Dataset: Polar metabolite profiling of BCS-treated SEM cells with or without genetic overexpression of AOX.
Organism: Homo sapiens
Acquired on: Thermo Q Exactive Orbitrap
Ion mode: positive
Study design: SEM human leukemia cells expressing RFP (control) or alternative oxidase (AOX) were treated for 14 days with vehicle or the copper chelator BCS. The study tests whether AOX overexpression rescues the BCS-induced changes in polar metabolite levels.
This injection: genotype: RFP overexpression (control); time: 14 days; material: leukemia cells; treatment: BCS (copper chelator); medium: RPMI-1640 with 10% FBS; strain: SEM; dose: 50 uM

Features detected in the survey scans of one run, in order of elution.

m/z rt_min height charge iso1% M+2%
626.667 18.61 3.9e4 - - -
71.085 18.61 3.8e4 - - -
354.778 18.64 3.3e5 - - -
420.749 18.64 2.0e5 - - -
482.750 18.64 9.6e4 - - -
89.059 18.64 9.3e4 - - -
476.716 18.64 9.3e4 - - -
558.659 18.64 9.1e4 - - -
544.752 18.64 7.8e4 - - -
582.705 18.64 6.8e4 - - -
644.703 18.64 6.7e4 - - -
606.751 18.64 6.0e4 - - -
684.195 18.64 5.8e4 - - -
720.614 18.64 5.5e4 - - -
223.063 18.64 5.2e4 - - -
124.087 18.64 5.2e4 - - -
560.658 18.64 4.5e4 - - -
620.659 18.64 4.5e4 - - -
457.269 18.64 4.1e4 - - -
478.714 18.64 3.9e4 - - -
398.767 18.66 1.7e5 - - -
436.723 18.66 1.3e5 - - -
239.148 18.66 1.3e5 - - -
356.776 18.66 1.3e5 - - -
520.707 18.66 8.3e4 - - -
400.765 18.66 7.7e4 - - -
252.996 18.66 7.7e4 - - -
660.678 18.66 7.5e4 - - -
422.747 18.66 7.1e4 - - -
622.721 18.66 6.9e4 - - -
176.883 18.66 6.7e4 - - -
536.681 18.66 6.5e4 - - -
185.117 18.66 5.5e4 - - -
682.656 18.66 5.4e4 - - -
438.721 18.66 5.3e4 - - -
744.659 18.66 4.9e4 - - -
198.898 18.66 4.2e4 - - -
293.174 18.66 4.0e4 - - -
522.705 18.66 4.0e4 - - -
462.766 18.66 3.9e4 - - -
360.812 18.69 1.3e5 - - -
498.724 18.69 8.1e4 - - -
121.086 18.69 7.7e4 - - -
492.690 18.69 5.7e4 - - -
142.086 18.69 4.2e4 - - -
243.980 18.69 4.2e4 - - -
142.122 18.69 3.9e4 - - -
200.128 18.69 3.8e4 - - -
611.178 18.69 3.8e4 - - -
96.927 18.71 6.1e5 - - -
232.841 18.71 3.7e5 - - -
250.050 18.71 1.8e5 - - -
414.741 18.71 1.2e5 - - -
234.839 18.71 1.2e5 - - -
460.768 18.71 1.1e5 - - -
278.828 18.71 8.6e4 - - -
598.679 18.71 7.7e4 - - -
254.864 18.71 5.4e4 - - -
782.612 18.71 5.0e4 - - -
514.698 18.71 4.6e4 - - -
478.740 18.71 3.9e4 - - -
276.830 18.74 2.9e5 - - -
316.783 18.74 2.2e5 - - -
376.785 18.74 1.7e5 - - -
180.871 18.74 1.5e5 - - -
370.751 18.74 1.5e5 - - -
138.919 18.74 1.1e5 - - -
560.722 18.74 9.4e4 - - -
476.742 18.74 7.8e4 - - -
172.919 18.74 7.1e4 - - -
372.750 18.74 6.9e4 - - -
576.697 18.74 6.4e4 - - -
452.697 18.74 6.4e4 - - -
574.634 18.74 6.3e4 - - -
378.783 18.74 6.2e4 - - -
416.739 18.74 6.1e4 - - -
638.695 18.74 5.6e4 - - -
698.630 18.74 5.1e4 - - -
338.830 18.74 4.4e4 - - -
760.628 18.74 4.4e4 - - -
662.677 18.74 4.3e4 - - -
500.722 18.74 4.3e4 - - -
562.720 18.74 3.8e4 - - -
169.085 18.77 6.6e4 - - -
798.587 18.77 4.7e4 - - -
636.633 18.77 4.3e4 - - -
576.632 18.77 3.9e4 - - -
184.919 18.79 5.9e5 - - -
146.925 18.79 4.5e5 - - -
306.857 18.79 3.6e5 - - -
388.802 18.79 1.4e5 - - -
268.863 18.79 1.2e5 - - -
132.102 18.79 6.1e4 - - -
279.092 18.79 4.9e4 - - -
172.116 18.79 4.4e4 - - -
173.080 18.82 1.6e5 - - -
194.117 18.82 9.8e4 - - -
117.091 18.82 8.9e4 - - -
79.021 18.82 6.0e4 - - -
421.320 18.82 4.7e4 - - -
295.210 18.82 4.6e4 - - -
676.647 18.82 4.2e4 - - -
175.090 18.84 5.1e4 - - -
185.153 18.84 3.9e4 - - -
190.049 18.87 6.3e4 - - -
150.127 18.87 4.4e4 - - -
343.142 18.90 4.8e4 - - -
221.138 18.95 4.7e4 - - -
444.768 19.00 5.2e4 - - -
510.740 19.00 4.6e4 - - -
144.138 19.03 7.8e4 - - -
190.107 19.08 5.2e4 - - -
266.865 19.13 2.6e5 - - -
428.794 19.13 5.4e4 - - -
250.891 19.16 2.8e5 - - -
290.883 19.16 2.0e5 - - -
184.920 19.16 1.5e5 - - -
306.857 19.16 1.4e5 - - -
356.854 19.16 9.5e4 - - -
372.827 19.16 8.5e4 - - -
412.820 19.16 6.9e4 - - -
478.792 19.16 4.8e4 - - -
494.766 19.16 4.0e4 - - -
188.128 19.16 3.8e4 - - -
218.895 19.18 5.2e4 - - -
136.105 19.18 4.5e4 - - -
202.917 19.18 3.8e4 - - -
312.899 19.21 5.9e4 - - -
73.065 19.31 6.5e4 - - -
233.174 19.37 7.8e4 - - -
159.112 19.37 4.1e4 - - -
143.039 19.42 2.1e5 - - -
123.040 19.42 1.8e5 - - -
167.106 19.42 8.4e4 - - -
130.086 19.42 5.4e4 - - -
120.023 19.42 5.4e4 - - -
111.117 19.42 4.3e4 - - -
143.106 19.42 4.3e4 - - -
218.948 19.44 6.7e4 - - -
151.111 19.44 6.3e4 - - -
180.044 19.47 7.0e4 - - -
136.950 19.47 4.3e4 - - -
169.122 19.50 6.3e4 - - -
362.896 19.55 4.7e4 - - -
390.875 19.55 4.6e4 - - -
104.070 19.57 1.0e5 - - -
119.039 19.57 7.1e4 - - -
274.943 19.57 4.6e4 - - -
154.044 19.60 1.0e5 - - -
241.154 19.60 4.9e4 - - -
234.917 19.63 4.5e5 - - -
146.165 19.63 4.0e5 - - -
274.910 19.63 3.6e5 - - -
168.946 19.63 2.5e5 - - -
340.880 19.63 2.0e5 - - -
290.883 19.63 1.9e5 - - -
380.872 19.63 1.2e5 - - -
202.921 19.63 8.8e4 - - -
140.971 19.63 8.5e4 - - -
119.089 19.63 8.2e4 - - -
226.936 19.63 5.4e4 - - -
180.964 19.63 5.0e4 - - -
194.084 19.63 4.2e4 - - -
268.893 19.63 4.0e4 - - -
438.838 19.68 4.3e4 - - -
287.221 19.70 5.2e4 - - -
378.871 19.70 4.6e4 - - -
226.180 19.76 1.2e5 - - -
309.226 19.76 9.7e4 - - -
239.138 19.78 2.0e5 - - -
296.924 19.78 1.3e5 - - -
139.018 19.78 1.2e5 - - -
198.000 19.78 8.7e4 - - -
168.123 19.78 8.3e4 - - -
214.090 19.78 7.0e4 - - -
186.944 19.78 6.7e4 - - -
273.959 19.78 5.8e4 - - -
138.055 19.78 4.0e4 - - -
162.929 19.78 4.0e4 - - -
179.127 19.81 4.4e4 - - -
219.982 19.81 4.0e4 - - -
197.016 19.83 1.2e5 - - -
211.096 19.83 6.7e4 - - -
374.901 19.86 1.6e5 - - -
351.935 19.86 8.4e4 - - -
233.967 19.86 5.8e4 - - -
375.935 19.86 5.2e4 - - -
174.000 19.86 4.1e4 - - -
155.990 19.89 4.1e4 - - -
97.991 19.91 1.0e5 - - -
170.117 19.91 4.4e4 - - -
164.067 19.94 1.4e5 - - -
297.959 19.94 7.1e4 - - -
172.096 19.94 5.2e4 - - -
221.016 19.94 4.2e4 - - -
161.050 19.96 1.2e5 - - -
234.076 19.96 6.8e4 - - -
130.050 19.96 4.6e4 - - -
256.983 19.96 3.8e4 - - -
